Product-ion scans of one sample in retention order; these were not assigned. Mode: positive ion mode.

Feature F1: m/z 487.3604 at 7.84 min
mz,intensity
119.0872,70
164.9070,70
172.0941,82
175.0355,81
179.0484,75
200.0206,47
202.0330,45
209.8819,51
218.9175,64
236.9658,61
251.1428,58
252.9957,47
261.9308,50
267.1499,62
275.0783,57
287.0703,102
301.1406,59
302.9408,54
309.2060,74
339.8877,59
340.7936,48
346.1621,64
359.1393,48
383.7587,74
385.0606,63
386.0053,59
386.7439,50
398.0508,64
407.8801,51
423.1130,65
425.7631,47
451.1423,46
465.1724,48
472.1622,49
485.4084,94
487.3592,999

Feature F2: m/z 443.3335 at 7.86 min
mz,intensity
83.0869,104
133.1021,60
145.1014,68
147.0538,68
156.9529,96
161.1324,92
172.0995,94
177.1646,60
188.0033,78
202.1052,109
203.1848,65
205.0481,69
206.0914,78
237.1495,89
245.1860,82
253.2014,86
255.2079,63
284.9286,58
286.9491,60
290.9132,62
293.1661,72
296.3025,69
301.9520,82
302.1420,101
309.1945,78
312.1908,65
317.1954,71
339.2246,66
350.2654,104
363.8986,71
370.2598,65
385.2401,79
399.2176,60
412.9833,60
441.3861,62
443.3329,999

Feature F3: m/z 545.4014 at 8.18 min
mz,intensity
90.9808,90
126.0933,53
175.1434,65
176.0682,69
190.9672,60
198.8637,55
199.0347,66
202.9413,66
209.0016,85
212.0912,70
212.9752,50
219.9189,59
252.1164,53
268.1063,87
270.1121,50
272.1746,62
285.8524,75
294.0380,78
298.8749,50
308.7606,53
309.1597,70
309.7893,67
317.0221,52
333.0356,64
341.1867,52
343.2315,75
361.9860,59
372.9581,64
390.8486,69
403.8191,59
429.1875,56
442.8955,79
448.7978,51
484.2317,57
526.1514,53
545.4019,999

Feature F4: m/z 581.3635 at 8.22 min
mz,intensity
89.0568,75
117.9962,59
127.0617,68
132.9874,51
142.9374,46
166.9404,63
168.9527,80
171.0602,67
172.0956,70
181.1054,48
193.9736,67
216.0968,53
216.9510,52
217.0448,51
244.8406,59
264.0653,54
268.1094,54
271.8858,66
321.9971,57
339.7778,56
347.0690,47
366.1777,52
384.8656,56
389.8228,54
396.8456,64
419.2492,49
420.0026,63
436.2801,62
447.3246,54
456.9887,48
458.2221,56
495.0000,49
509.3113,58
579.1175,77
579.3615,68
581.3639,999

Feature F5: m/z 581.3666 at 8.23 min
mz,intensity
89.0680,106
96.0834,94
180.1028,73
180.9476,85
187.0313,129
217.0974,78
225.9957,85
230.1508,145
251.0263,87
254.1005,77
255.2046,99
271.8923,80
272.9654,82
278.2496,108
281.0590,101
282.9855,73
283.2862,96
306.1953,94
315.1167,87
315.2191,84
334.8483,103
336.8997,73
342.0242,103
353.2035,75
355.2615,85
385.8647,82
390.9937,84
396.8178,89
413.1206,96
418.1629,94
452.0253,103
455.9734,84
495.2963,108
498.9845,73
499.0733,82
581.3629,999

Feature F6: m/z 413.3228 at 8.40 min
mz,intensity
123.1193,107
134.1134,67
135.0057,90
135.0866,75
135.1212,93
147.1092,92
148.0367,84
149.1369,76
159.1097,68
160.9709,68
161.1323,73
162.9989,89
166.9763,76
179.1122,86
189.1646,143
195.0910,93
201.1248,106
223.0402,73
226.1000,92
231.1139,68
233.9851,75
243.8832,68
248.1053,78
249.1806,87
251.2215,87
251.9594,82
253.2012,79
255.2077,79
299.1496,72
313.1363,79
313.2066,67
316.1692,86
321.9256,67
332.2158,76
396.4455,95
413.3221,999

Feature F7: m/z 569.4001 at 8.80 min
mz,intensity
90.9751,83
134.1017,65
184.8871,68
197.1738,68
201.0705,76
219.0852,64
222.1445,83
225.1862,61
227.2315,65
240.1933,69
245.0708,71
245.8339,71
254.1069,62
257.0310,75
269.0315,65
274.0406,64
280.1199,74
284.3019,62
284.8179,71
285.2979,65
287.1452,69
312.6898,65
312.7601,61
321.1379,61
326.2098,64
342.7784,75
365.1094,61
383.2823,72
413.3187,74
419.8600,61
455.7994,61
485.1370,61
485.6626,64
490.0275,64
552.5316,85
569.4039,999

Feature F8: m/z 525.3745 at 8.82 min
mz,intensity
103.0719,54
124.0919,52
161.0188,48
189.1718,53
196.9421,48
203.0657,47
222.9779,44
234.0733,44
244.8654,50
255.0426,73
257.0978,43
277.9445,56
282.1098,48
299.0809,55
300.7853,60
302.7885,52
303.2003,44
306.1326,58
315.1308,57
322.9860,63
335.9916,44
336.0572,62
343.1576,52
352.8187,42
355.1490,47
377.9658,51
384.7797,52
385.1967,52
401.8076,58
461.8209,46
483.3649,46
509.3813,44
523.3136,45
523.3636,44
523.5884,71
525.3756,999

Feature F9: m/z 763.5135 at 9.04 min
mz,intensity
101.0708,999
102.0691,94
102.1053,100
126.0218,103
156.9504,76
165.0935,76
181.0252,76
184.8895,190
191.1403,79
192.0374,76
213.1783,122
224.1670,81
251.0171,102
256.0025,98
264.8445,81
284.8093,102
286.1212,100
290.1304,124
302.9754,78
325.0618,79
326.9572,76
347.7990,102
368.0633,90
416.9563,78
430.1104,89
465.3654,85
465.3954,81
523.0091,96
535.1600,87
553.3218,109
563.1203,79
608.3938,113
686.4360,78
730.4689,81
743.5467,83
763.5194,181

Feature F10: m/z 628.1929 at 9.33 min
mz,intensity
133.0133,69
149.0456,118
167.0553,97
207.0305,75
207.0544,65
223.0640,507
224.0654,77
225.0456,281
243.0685,65
266.9979,255
268.9820,82
281.0496,218
282.0516,142
285.0080,449
286.0089,77
287.0060,113
297.0811,187
298.0984,87
299.0610,566
300.0691,168
301.0668,66
303.0209,74
341.0183,203
355.0697,999
356.0685,456
357.0715,94
359.0266,224
360.0204,65
371.0971,220
372.1028,67
373.0823,67
429.0836,160
430.0825,85
440.1338,68
446.1198,66
625.0296,69

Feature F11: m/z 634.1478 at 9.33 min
mz,intensity
140.9749,242
143.0123,228
150.0537,255
184.8895,228
209.0273,223
211.9663,219
223.0627,260
223.0967,237
224.0686,602
226.0432,338
246.1488,210
249.2528,246
262.0306,223
284.8220,242
285.0528,223
287.0040,388
297.1689,219
298.7819,205
299.0562,328
351.2781,283
354.9955,237
356.0632,242
357.0658,255
358.0702,264
359.7725,219
360.0386,260
361.0266,255
371.1592,237
401.2738,228
429.9783,228
464.9880,251
500.6646,242
516.1930,228
574.3524,214
603.4135,219
634.1490,999

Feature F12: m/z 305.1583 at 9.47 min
mz,intensity
91.0548,122
94.0615,76
106.0891,139
107.0887,113
111.1194,102
117.9573,86
126.0731,88
142.0652,83
160.0843,81
161.1021,81
164.9048,74
171.0914,109
172.8434,107
180.1008,81
181.0493,70
185.8938,79
188.1123,88
191.1650,92
194.0982,83
197.0035,85
200.1047,79
204.1353,81
209.1205,99
217.1167,97
233.8940,76
235.1148,79
235.9088,106
242.9962,86
249.0834,85
251.8838,77
261.1592,120
262.1272,83
262.1530,95
278.1302,95
286.1649,93
305.1574,999

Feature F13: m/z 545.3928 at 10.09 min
mz,intensity
125.0817,100
173.0840,72
185.1125,277
190.9040,69
191.9080,89
193.0112,95
194.0207,81
195.0217,66
229.0875,69
241.0353,81
261.1303,74
265.0831,568
272.9819,66
282.1100,71
284.8180,79
305.1389,242
317.1600,84
319.2240,97
320.1056,66
374.0338,72
375.0842,67
378.3255,87
379.2426,84
383.3499,77
389.2072,76
396.2676,84
403.9947,69
405.2349,999
406.2348,114
408.8765,86
434.2353,67
457.0695,84
461.8126,72
490.3357,66
536.6140,81
545.3920,919

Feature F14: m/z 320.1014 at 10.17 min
mz,intensity
91.0529,130
118.9614,88
133.9913,98
134.0995,220
135.0890,81
144.0771,84
148.0561,101
150.9464,86
158.0985,88
160.1207,134
171.0680,88
176.1425,412
177.1477,190
182.0914,81
185.1027,124
187.1540,79
188.0824,91
192.0788,77
203.0602,84
217.1092,84
224.1163,89
232.1217,86
238.1119,136
238.1364,105
239.1069,89
246.2238,105
247.1325,115
250.1137,96
252.1152,999
253.1200,316
254.1098,230
259.8757,77
261.0340,98
265.8550,89
278.1369,180
294.1538,81

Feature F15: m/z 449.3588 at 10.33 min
mz,intensity
97.0995,54
98.9814,83
123.1193,100
124.0874,75
134.0165,46
147.0731,56
149.0238,68
149.0423,51
150.0634,66
155.0779,81
179.8980,51
190.1246,116
191.0880,61
206.1684,57
213.1143,48
222.0259,49
225.1593,54
229.0663,81
231.1230,54
236.1249,48
239.9684,50
261.9855,60
271.0570,54
284.1273,74
285.0729,56
289.9610,52
302.0590,61
331.1477,46
337.2099,67
368.2206,106
409.0573,52
421.2094,51
423.9108,57
435.3046,62
447.2905,91
449.3609,999

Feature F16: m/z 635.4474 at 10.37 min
mz,intensity
129.0506,14
129.1048,24
137.1138,21
138.9099,19
147.0804,20
167.0535,18
170.0269,23
172.9376,18
181.9439,15
215.1684,13
232.0732,21
234.1495,20
237.1155,18
246.9793,18
265.1067,22
290.2557,16
295.1879,33
297.9440,16
300.1341,13
304.1255,21
323.2506,13
350.3361,16
363.2541,17
364.2438,15
445.3002,19
454.1626,16
468.6738,18
509.3029,47
510.3125,40
519.1652,21
535.0400,14
564.1210,16
633.3422,16
633.4203,34
635.4487,999

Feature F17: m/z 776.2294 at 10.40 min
mz,intensity
133.8992,68
149.0431,113
167.0551,112
207.0322,70
223.0650,443
224.0617,83
225.0494,119
267.0011,99
268.1291,71
281.0483,259
285.0096,252
286.0057,81
287.0038,155
297.0806,92
298.0503,72
298.0765,80
299.0632,473
300.0619,136
301.0654,110
341.0180,240
342.0127,117
355.0681,999
356.0685,407
357.0623,174
359.0270,301
359.0827,104
360.0332,189
361.0296,70
361.0860,65
371.1042,340
372.1009,92
373.0755,69
415.0421,112
429.0876,188
430.9146,61
503.1106,101

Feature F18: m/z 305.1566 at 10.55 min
mz,intensity
94.0654,78
115.9620,76
119.0767,57
123.0797,81
124.0890,86
135.0543,94
137.0417,72
137.0952,57
161.0189,55
164.9913,75
170.0684,63
170.0995,67
175.9916,76
179.1177,59
182.0780,81
190.0698,72
196.8975,59
206.0943,71
210.1069,71
217.0419,68
224.0093,61
224.0990,71
233.9017,67
237.1067,63
238.1395,82
244.1101,57
247.8863,61
257.1617,60
262.1385,81
263.1164,63
276.1610,60
276.9777,64
291.1405,98
303.1417,135
303.2039,96
305.1574,999

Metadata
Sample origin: Rattus norvegicus
Mass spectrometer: maXis
Study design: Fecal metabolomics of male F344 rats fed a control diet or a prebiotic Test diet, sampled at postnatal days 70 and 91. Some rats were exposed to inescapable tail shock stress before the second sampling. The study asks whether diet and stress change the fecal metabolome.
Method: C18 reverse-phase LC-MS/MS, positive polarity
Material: feces
Data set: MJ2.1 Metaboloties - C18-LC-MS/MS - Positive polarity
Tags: MJ2.1 metabolites
